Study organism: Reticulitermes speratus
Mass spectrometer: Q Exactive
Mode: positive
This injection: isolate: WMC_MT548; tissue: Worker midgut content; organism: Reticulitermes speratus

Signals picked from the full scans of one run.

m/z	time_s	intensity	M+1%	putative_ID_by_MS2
770.5109	1946	3.0e5	40
675.5441	1946	2.5e5	46
792.5393	1948	7.2e5	45
854.5763	1952	5.5e5	55	PI 34:1, C43H81O13P [M+NH4]+
859.5314	1952	1.9e5	60
690.5073	1956	1.3e6	36
712.4893	1956	2.5e5	49
606.4862	1960	1.9e5	34
645.5336	1962	1.3e6	41
667.5155	1962	3.2e5	42
683.4887	1962	1.8e5	39
784.5853	1964	4.3e5	45
880.5924	1971	5.7e6	47	PI 36:2, C45H83O13P [M+NH4]+
885.5472	1971	1.6e6	48	C45H83O13P [M+Na]+
901.5202	1971	1.3e6	45
863.5653	1971	5.3e5	55	C45H83O13P [M+H]+
745.5864	1971	4.6e5	39
603.5352	1971	4.3e5	49	C39H72O5 [M+H-H2O]+
413.3778	1971	3.0e5	35
923.5034	1971	2.8e5	49
907.5292	1971	2.1e5	52
720.5545	1973	6.5e5	45	PC 31:0, C39H78NO8P [M+H]+
534.4885	1973	2.8e5	48
690.5075	1977	3.9e6	39
712.4894	1977	7.1e5	41
728.4635	1977	4.9e5	41
717.5912	1977	4.9e5	46	SM 35:1;O2, C40H81N2O6P [M+H]+
705.5910	1981	3.9e5	58	SM 34:0;O2, C39H81N2O6P [M+H]+
762.5291	1981	2.1e5	42	PS 34:1, C40H76NO10P [M+H]+
904.5924	1984	1.6e6	57
909.5478	1984	4.4e5	55
925.5206	1984	4.0e5	47
758.5703	1986	2.1e7	48	PC 34:2, C42H80NO8P [M+H]+
780.5520	1986	1.1e6	46	C42H80NNaO8P+
796.5261	1986	8.6e5	50
766.5595	1986	2.3e5	42	PG 34:1, C40H77O10P [M+NH4]+
868.5924	1988	2.0e5	37	PI 35:1, C44H83O13P [M+NH4]+
746.5704	1991	2.8e6	45
880.5923	1993	3.9e6	55	PI 36:2, C45H83O13P [M+NH4]+
885.5474	1993	1.2e6	51	C45H83O13P [M+Na]+
901.5205	1993	9.2e5	45
863.5654	1993	4.1e5	51
603.5350	1993	4.0e5	36
742.5388	1993	2.2e5	58	C41H77NO8P+
923.5042	1993	2.1e5	51
808.5848	1996	2.5e6	53
788.5445	2000	1.5e6	48	PS 36:2, C42H78NO10P [M+H]+
659.5489	2000	4.6e5	37
810.5274	2000	4.3e5	35	C42H78NNaO10P+
836.6006	2002	2.9e5	60
554.5145	2002	2.8e5	-
687.5452	2004	3.4e5	63
922.4700	2004	3.1e5	58
784.5863	2006	1.2e8	49
822.5418	2006	7.5e6	51
806.5675	2006	6.9e6	47
795.5766	2006	7.1e5	88
874.5566	2006	6.6e5	59
884.5107	2006	5.1e5	43
868.5371	2006	5.0e5	56
890.5294	2006	4.9e5	83
411.7698	2006	4.7e5	54
807.0685	2006	4.7e5	-
943.5595	2006	3.7e5	54
803.5579	2006	3.4e5	82
904.5431	2006	2.7e5	80
846.0413	2006	2.6e5	60
784.8175	2006	1.9e5	-
838.0536	2006	1.8e5	-
810.6006	2008	1.2e6	40	PC 38:4, C46H84NO8P [M+H]+
812.5453	2008	4.8e5	51
784.6476	2008	3.1e5	-
906.4969	2008	2.8e5	-
784.6836	2008	2.8e5	-
740.5214	2008	2.3e5	63
647.5490	2008	2.2e5	37
883.5088	2008	1.7e5	-
705.5552	2011	2.9e5	57	C38H78N2O7P+
716.5234	2020	3.7e6	43	C39H75NO8P+
738.5049	2020	6.9e5	43	C39H74NO8P [M+Na]+
754.4790	2020	5.2e5	42
704.5233	2022	7.2e5	38
554.5146	2022	3.4e5	45
592.4705	2022	2.5e5	34
729.5914	2025	6.1e6	48	SM 36:2;O2, C41H81N2O6P [M+H]+
751.5729	2025	8.5e5	37	C41H81N2O6P [M+Na]+
766.5390	2027	1.9e6	63
798.6013	2027	4.8e5	49
804.4949	2027	2.7e5	43
484.4516	2029	4.0e5	32	C33H58NO+
794.5614	2031	1.7e5	-
705.5540	2036	4.0e5	30	C38H78N2O7P+
742.5392	2039	4.9e7	47
764.5206	2039	7.3e6	49	C41H76NO8P [M+Na]+
780.4945	2039	7.0e6	47
772.5858	2039	3.1e6	52	C43H83NO8P+
802.4768	2039	1.0e6	44
786.5022	2039	8.3e5	43
826.4926	2039	6.6e5	49
842.4642	2039	5.9e5	41
